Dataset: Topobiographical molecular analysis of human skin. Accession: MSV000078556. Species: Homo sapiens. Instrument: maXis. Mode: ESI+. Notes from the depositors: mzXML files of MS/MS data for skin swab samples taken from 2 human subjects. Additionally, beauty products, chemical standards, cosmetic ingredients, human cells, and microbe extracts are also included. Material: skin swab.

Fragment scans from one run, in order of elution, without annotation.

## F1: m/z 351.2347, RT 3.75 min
m/z: 349.197,153.091,315.200,349.160,151.096,333.220,313.179,317.169,246.062,275.136,326.699,141.072,203.103,235.008,279.103,207.098,227.175,251.061,305.224,183.099,349.237,109.063
rel_int: 100,46,44,40,37,35,33,32,30,30,30,28,28,28,28,27,27,27,27,26,26,25

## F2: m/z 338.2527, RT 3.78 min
m/z: 219.174,220.175,120.080,290.176,263.159,121.103,335.187,136.078,146.108,162.129,205.120,283.197,336.134,143.085,172.087,309.216,150.100,221.866,265.104,141.117,183.102,203.144
rel_int: 100,62,29,21,20,19,19,18,18,18,18,18,18,17,17,17,17,17,17,16,16,16

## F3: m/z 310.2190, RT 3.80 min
m/z: 100.076,193.160,128.106,151.076,209.120,109.032,207.138,91.054,189.125,125.097,211.170,212.164,293.210,133.099,155.106,183.145,144.101,196.087,275.202,218.118,233.059,302.744
rel_int: 100,98,93,90,89,79,79,66,66,61,61,56,54,51,51,44,43,43,43,41,41,41

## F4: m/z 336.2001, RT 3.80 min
m/z: 272.162,120.081,219.175,290.173,166.084,273.168,121.101,237.110,319.200,315.086,189.112,223.091,292.180,125.093,131.071,181.090,198.141,295.072,103.048,278.170,334.249,135.904
rel_int: 100,92,87,82,54,45,33,33,33,32,31,29,29,28,27,27,27,27,26,26,26,24

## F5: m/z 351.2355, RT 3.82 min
m/z: 349.195,313.089,331.322,149.099,275.164,328.127,211.232,108.067,125.098,131.085,139.111,228.159,289.217,337.207,153.106,195.114,215.084,223.127,232.107,329.327,333.294,293.174
rel_int: 100,51,51,45,43,42,40,38,38,38,38,38,38,38,36,36,36,36,36,36,36,34

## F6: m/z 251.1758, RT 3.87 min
m/z: 249.145,189.126,107.085,109.105,171.119,193.097,127.114,179.105,249.099,235.082,129.053,166.086,176.068,236.764,233.150
rel_int: 100,96,54,54,54,52,48,48,48,46,44,41,41,41,35

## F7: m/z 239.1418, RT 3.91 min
m/z: 163.075,105.033,106.039,164.078,117.068,133.098,97.061,179.107,109.067,163.001,109.100,147.115,197.026,107.038,125.098,105.071
rel_int: 100,71,12,11,8,7,7,7,6,6,6,6,6,6,5,4

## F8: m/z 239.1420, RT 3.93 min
m/z: 163.076,105.033,164.080,123.113
rel_int: 100,42,13,4

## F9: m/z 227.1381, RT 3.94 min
m/z: 149.061,193.092,225.163,95.084,157.100,181.952,133.102,163.945,197.051,128.954,207.052,117.932,149.014,151.110,189.126,207.137,209.156,127.071,147.081,209.057,186.961,156.110
rel_int: 100,80,77,74,71,71,69,69,69,63,60,57,57,57,57,57,57,54,54,54,49,46

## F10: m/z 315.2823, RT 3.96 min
m/z: 212.201,213.203,149.058,105.034,91.054
rel_int: 100,15,14,7,4

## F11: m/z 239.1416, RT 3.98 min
m/z: 163.076,105.034,164.078
rel_int: 100,35,18

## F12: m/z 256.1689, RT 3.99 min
m/z: 163.076,105.033,164.078,239.129,111.078
rel_int: 100,32,6,5,5

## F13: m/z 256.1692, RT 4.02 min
m/z: 163.075,105.033,164.079
rel_int: 100,25,12

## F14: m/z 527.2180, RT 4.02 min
m/z: 524.258,327.195,410.112,433.308,131.083,374.211,525.194,377.939,428.274,524.038,496.688,407.182,521.202,126.103,179.067,357.191,163.077,248.137,362.285,525.260,115.095,116.044
rel_int: 100,85,85,79,76,76,76,74,74,74,71,68,68,65,65,65,62,62,62,62,59,59

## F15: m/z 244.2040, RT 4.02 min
m/z: 226.180,208.168,198.181,227.186,180.174,124.112,165.129,169.059,207.143,210.170,209.151,197.007,173.053,237.101,106.075,131.089,147.112,177.096,225.088,97.067,141.093,199.185
rel_int: 100,25,18,17,15,13,11,9,9,8,8,7,7,7,6,6,6,6,6,6,6,6

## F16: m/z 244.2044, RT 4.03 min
m/z: 226.180,227.183,181.159,208.171,163.144,198.187,180.173,199.182,230.151,228.183,123.115,171.106,201.107,224.161,209.183,100.075,126.100,164.155,191.143,200.108,211.137,105.034
rel_int: 100,21,14,14,12,10,10,8,7,6,6,6,6,6,5,5,5,5,5,5,5,5

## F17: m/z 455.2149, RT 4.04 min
m/z: 453.207,121.040,452.286,147.045,156.110,279.153,407.118,398.186,169.121,158.091,175.023,224.010,294.110,346.074,347.748,197.171,285.144,392.214,394.217,419.254,121.097,233.186
rel_int: 100,54,44,31,31,29,29,28,27,26,26,26,26,26,26,25,25,25,25,25,24,24

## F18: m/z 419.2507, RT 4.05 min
m/z: 201.112,329.161,401.216,129.055,402.217,231.122,213.111,245.139,147.063,227.127,219.119,111.043,383.211,215.126,130.054,101.060,330.168,139.074,183.102,347.168,202.121,261.110
rel_int: 100,54,49,39,28,25,23,21,21,20,18,15,15,14,14,12,12,10,10,10,10,10

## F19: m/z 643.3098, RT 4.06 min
m/z: 181.049,343.101,199.061,182.051,183.055,325.088,140.046,153.054,129.102,132.102,241.067,417.154,301.087,318.206,349.178
rel_int: 100,26,13,8,8,8,8,7,6,5,5,5,4,4,4

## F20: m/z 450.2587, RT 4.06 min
m/z: 433.208,448.299,111.043,434.209,447.292,413.220,227.124,155.070,189.053,262.111,283.140,226.157,215.103,107.054,111.082,205.083,286.731,225.987,447.237,171.076,331.246,135.046
rel_int: 100,33,20,20,18,12,10,10,10,9,8,7,7,7,7,7,7,6,6,6,6,6

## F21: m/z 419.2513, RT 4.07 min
m/z: 201.113,401.217,129.054,227.127,213.113,329.158,231.125,402.220,202.114,245.139,311.151,147.067,383.209,111.043,183.100,417.246,261.112,130.059,302.138,417.155,101.060,228.133
rel_int: 100,74,44,37,34,31,30,28,17,15,12,11,10,10,9,8,7,7,7,7,6,6

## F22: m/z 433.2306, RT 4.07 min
m/z: 401.217,201.110,329.161,155.071,245.140,101.058,389.185,111.042,227.131,147.063,383.204,189.096,123.081,291.171,231.118,93.072,273.166,125.098,200.102,127.074,176.116,95.087
rel_int: 100,74,68,60,60,51,50,46,45,44,44,41,39,37,35,34,34,32,32,30,30,29

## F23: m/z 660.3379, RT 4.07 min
m/z: 181.050,343.100,153.056,349.173,179.086,283.076,139.074,241.066,136.094,145.096,149.091,164.964,338.095,564.746,322.186,337.170,392.017,492.302,508.176,101.116,140.050,155.068
rel_int: 100,77,14,12,10,10,10,10,10,10,10,10,10,10,9,9,9,9,9,9,9,9

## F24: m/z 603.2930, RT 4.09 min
m/z: 365.134,261.111,366.136,262.109,177.112,129.105,601.237,589.398,239.181,577.546,166.092,356.215,207.057,100.117,600.552,114.057,252.190,410.310,573.749,576.829,425.231,113.059
rel_int: 100,44,28,17,12,10,10,9,9,9,9,9,8,8,8,7,7,7,7,7,7,7

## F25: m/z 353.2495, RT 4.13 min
m/z: 351.214,269.146,126.085,150.093,204.187,105.072,113.059,193.985,289.177,290.067,336.178,97.063,165.091,203.146,211.001,265.042,181.111,201.046,207.098,288.241,318.170,351.161
rel_int: 100,61,59,54,54,48,48,48,48,48,48,46,46,46,46,46,43,43,43,43,43,43

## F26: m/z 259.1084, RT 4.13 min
m/z: 257.249,103.074,237.107,167.177,101.060,117.092,150.110,235.222,111.122,139.112,149.150,215.078,134.942,143.108
rel_int: 100,75,45,43,41,41,41,41,39,39,39,39,37,37

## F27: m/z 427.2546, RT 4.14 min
m/z: 425.249,164.076,135.083,413.287,230.145,325.184,274.127,342.132,361.242,139.070,366.140,425.215,127.079,150.957,223.171,240.080,250.161,329.205,338.175,394.257,98.092,128.963
rel_int: 100,65,54,54,52,52,50,50,50,48,46,46,44,44,44,44,44,44,44,44,42,42

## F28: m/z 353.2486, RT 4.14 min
m/z: 351.213,351.168,334.184,307.202,343.158,135.085,155.106,165.091,177.091,289.194,152.016,315.107,317.182,149.096,183.113,244.850,309.136,107.085,116.072,194.082,208.152,222.099
rel_int: 100,40,32,28,23,20,20,20,20,20,19,19,19,18,18,18,18,17,17,17,17,17

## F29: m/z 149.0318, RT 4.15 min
m/z: 121.028,122.028,112.955,93.039,130.006,105.035
rel_int: 100,43,38,37,35,28

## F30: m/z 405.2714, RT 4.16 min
m/z: 387.238,245.138,217.141,369.228,227.130,388.243,171.101,277.215,189.111,143.105,214.123,370.232,369.267,229.147,371.223,293.210,403.199,246.141,278.218,389.245,182.100,251.090
rel_int: 100,39,25,20,20,19,16,14,12,12,11,11,8,8,8,7,7,6,6,6,5,5

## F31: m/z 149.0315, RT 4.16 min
m/z: 121.027,105.032,93.028,130.011,103.054,116.984
rel_int: 100,46,32,27,23,23

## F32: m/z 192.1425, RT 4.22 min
m/z: 119.048,105.034,120.051,91.053,130.998,121.064,119.086,135.119,175.120
rel_int: 100,41,30,19,17,15,13,13,13

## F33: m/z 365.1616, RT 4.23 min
m/z: 363.177,243.099,149.091,167.074,305.156,363.211,198.150,229.145,239.975,260.052,327.202,145.101,181.135,257.156,285.223,320.227,363.256,151.040,182.153,291.192,347.252,177.112
rel_int: 100,85,72,57,53,53,51,51,51,51,49,47,47,47,47,47,47,45,45,45,45,43

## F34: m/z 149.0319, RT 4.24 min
m/z: 121.028,105.033,108.034,110.008,130.008
rel_int: 100,61,35,35,31

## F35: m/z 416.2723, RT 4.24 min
m/z: 227.125,171.102,230.122,125.095,189.114,326.279,245.133,341.154,284.087,105.070,115.057,163.107,343.232,91.054,158.116,175.112,346.255,113.006,119.053,153.090,182.148,231.126
rel_int: 100,70,60,50,48,48,45,33,32,30,30,29,27,26,25,25,25,24,24,24,24,24

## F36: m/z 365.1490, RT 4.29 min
m/z: 363.177,167.069,362.328,347.182,229.094,153.089,327.155,363.330,121.064,191.141,199.102,271.163,327.220,145.101,170.118,194.168,225.103,335.187,139.107,163.112,195.116,316.212
rel_int: 100,84,50,48,42,41,41,41,38,36,36,36,36,34,34,34,34,34,33,33,33,31

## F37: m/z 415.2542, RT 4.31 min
m/z: 397.219,227.128,189.111,171.101,111.080,125.093,164.107,379.216,190.115,397.092,297.234,399.221,109.065,125.064,151.147,205.088,279.229,237.076,359.208,395.242,407.748,413.189
rel_int: 100,79,72,66,57,54,51,51,43,43,40,40,39,37,37,36,36,34,34,34,34,34

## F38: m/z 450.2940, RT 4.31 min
m/z: 415.232,227.127,245.139,397.222,416.235,246.144,228.129,125.095,398.226,417.236,153.093,189.112,107.083,233.117,447.251,172.102,281.139,369.240,427.049,163.110,253.148,303.713
rel_int: 100,71,57,38,21,15,14,13,8,8,8,7,5,5,5,5,5,5,5,5,5,4

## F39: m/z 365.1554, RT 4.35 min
m/z: 362.327,300.193,363.333,135.115,198.150,363.185,255.180,342.716,345.671,123.044,155.844,166.084,285.282,179.070,259.088,134.056,201.147,286.199,188.143,243.099,321.099,346.208
rel_int: 100,88,86,64,64,62,60,60,60,55,52,52,52,50,50,48,48,48,45,45,45,40

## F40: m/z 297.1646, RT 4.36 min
m/z: 107.049,257.247,133.064,275.259,108.053,276.086,239.239,105.070,255.162,258.257,109.102,156.090,110.062,295.155,115.072,295.093,123.115,134.066,149.133,159.118,95.083,183.094
rel_int: 100,40,23,20,10,8,8,8,7,6,5,5,5,5,5,5,4,4,4,4,4,4

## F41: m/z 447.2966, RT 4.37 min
m/z: 151.072,260.115,399.954,160.102,109.099,299.150,123.081,173.084,290.151,319.161,430.235,183.095,242.111,255.158,288.174,394.241,318.724,381.120,415.243,415.307,445.221,213.173
rel_int: 100,100,96,92,88,88,85,85,85,85,85,81,81,81,81,81,77,77,77,77,77,73

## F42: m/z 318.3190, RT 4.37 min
m/z: 149.056,120.101,241.189,107.076,161.065,247.145,316.212,183.094,234.150,316.291,260.036,99.896,149.125,163.035,186.980,196.076,199.209,226.211,269.065,274.272,275.277,106.037
rel_int: 100,87,82,77,64,59,59,56,56,56,54,51,51,51,51,51,51,51,51,51,51,49

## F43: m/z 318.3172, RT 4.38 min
m/z: 150.057,271.210,299.078,177.094,189.169,219.130,261.063,161.065,282.141,129.065,272.247,284.191,174.119,223.118,316.283,97.063,105.034,175.073,196.126,263.159,299.962,303.163
rel_int: 100,69,69,66,66,66,66,63,63,60,60,60,57,57,57,54,54,54,54,54,54,54

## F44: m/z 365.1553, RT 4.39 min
m/z: 363.178,363.208,362.322,249.162,363.252,135.101,363.145,203.143,248.084,123.041,243.106,277.266,322.144,361.191,363.333,345.206
rel_int: 100,84,81,76,59,57,57,54,54,51,51,51,51,51,46,41

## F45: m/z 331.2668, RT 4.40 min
m/z: 295.227,149.060,277.215,296.228,139.111,203.126,294.217,150.060,311.225,148.122,185.117,113.096,157.124,183.141,259.205,107.085,241.190,161.131,155.109,278.218,211.132,312.227
rel_int: 100,88,33,33,23,21,17,16,16,15,14,13,13,12,12,12,12,11,10,10,10,10

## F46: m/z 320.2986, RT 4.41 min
m/z: 318.301,105.032,261.044,250.907,295.062,195.183,262.140,287.155,300.159,199.133,276.251,302.173,259.171
rel_int: 100,8,8,7,7,6,6,6,6,6,6,6,5

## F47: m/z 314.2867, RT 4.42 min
m/z: 278.247,149.062,279.248,296.259,276.231,295.225,105.033,157.087,149.020,277.176,91.053,248.235,261.222,297.260,226.178,283.140,150.060,195.174,284.181,199.130,175.096,223.029
rel_int: 100,35,24,19,13,13,12,11,11,10,10,9,8,8,7,7,7,7,7,6,6,6

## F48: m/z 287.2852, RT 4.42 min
m/z: 226.216,227.223,198.144,270.242,217.197,285.164,141.954,105.067,218.994,237.092,247.236,251.200,269.201,98.974,201.182,187.162,242.120,248.074,251.165,271.244,285.221,240.229
rel_int: 100,19,14,10,9,9,8,8,8,8,8,8,8,8,8,7,7,7,7,6,6,6

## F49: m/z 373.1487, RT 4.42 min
m/z: 296.067,341.058,153.020,313.073,371.242,316.096,205.017,159.037,255.072,266.062,342.081,129.071,151.045,244.070,255.116,285.072,295.086,322.229,371.185,132.066,181.020,213.048
rel_int: 100,100,90,87,87,76,68,63,61,61,61,58,58,58,58,58,58,58,58,55,55,55

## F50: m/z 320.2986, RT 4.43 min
m/z: 318.299,171.118,305.174,131.105,197.113,98.059,283.201
rel_int: 100,13,12,10,10,9,9

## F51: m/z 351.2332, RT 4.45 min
m/z: 296.231,349.184,249.137,155.106,105.068,175.149,207.098,278.137,197.046,278.215,283.170,332.173,336.193,139.107,151.113,221.118,299.160,310.129,141.027,210.139,317.208
rel_int: 100,97,65,62,59,59,59,59,57,57,57,57,57,54,54,54,54,54,51,51,38

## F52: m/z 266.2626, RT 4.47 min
m/z: 246.218,123.118,145.106,184.131,97.106,95.086,229.130,248.242,155.051,264.234,171.068,177.064,205.200,210.110,225.103,247.877,125.092,137.128,167.067,167.110,150.132,236.243
rel_int: 100,91,83,77,71,66,66,66,63,63,60,60,60,60,60,60,57,57,57,57,54,54

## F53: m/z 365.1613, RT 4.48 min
m/z: 243.093,363.220,363.171,101.056,103.020,164.079,210.098,134.128,245.900,115.076,260.197,269.185,362.690,211.091,336.678,191.146,362.227,161.108,223.136,257.181,292.200,207.083
rel_int: 100,86,83,74,71,71,69,66,66,63,63,63,63,60,60,57,57,54,54,54,54,51

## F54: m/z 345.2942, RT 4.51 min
m/z: 226.217,227.219,163.075,105.033,164.078
rel_int: 100,26,16,6,5

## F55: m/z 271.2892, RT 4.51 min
m/z: 240.233,254.247,241.235,131.085,171.110,108.085,155.103,203.171,133.064,183.113,131.051,152.117,140.077,158.955,165.091,171.014,210.104,213.042,229.220,169.124,186.184,221.130
rel_int: 100,23,11,10,9,8,7,7,6,6,6,6,6,6,6,6,6,6,6,6,6,6

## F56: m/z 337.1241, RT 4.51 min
m/z: 136.120,335.180,151.069,319.171,215.090,101.064,197.018,277.094,321.149,300.259,137.098,147.064,159.080,179.115,189.120,213.170,257.239,261.153,259.165,300.194,127.114,138.059
rel_int: 100,100,93,90,86,83,83,79,79,76,72,72,72,72,72,72,72,72,69,69,66,66

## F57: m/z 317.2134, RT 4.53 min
m/z: 129.054,111.045,171.136,153.128,281.174,149.059,101.058,135.115,130.059,282.181,299.185,274.217,105.032,154.128,107.087,151.137,235.103,151.035,284.181,297.145,228.156,254.187
rel_int: 100,42,39,38,37,34,23,22,17,15,15,11,9,9,8,8,7,6,6,6,6,6

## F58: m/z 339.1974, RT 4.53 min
m/z: 337.103,253.132,262.221,266.079,313.214,188.072,197.009,212.138,283.116,319.229,191.088,229.076,297.204,109.063,137.061,276.085
rel_int: 100,18,18,16,16,15,15,15,15,15,14,14,14,13,13,13

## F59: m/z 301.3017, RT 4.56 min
m/z: 240.232,241.234
rel_int: 100,19

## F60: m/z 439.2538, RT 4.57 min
m/z: 175.073,423.275,193.122,437.283,123.054,261.118,256.178,129.117,133.100,151.984,367.237,373.103,436.285,222.186,302.122,415.072,105.070,137.056,165.168,217.158,382.009,395.884
rel_int: 100,79,74,74,71,68,65,62,62,62,62,62,62,59,59,59,56,56,56,56,56,56
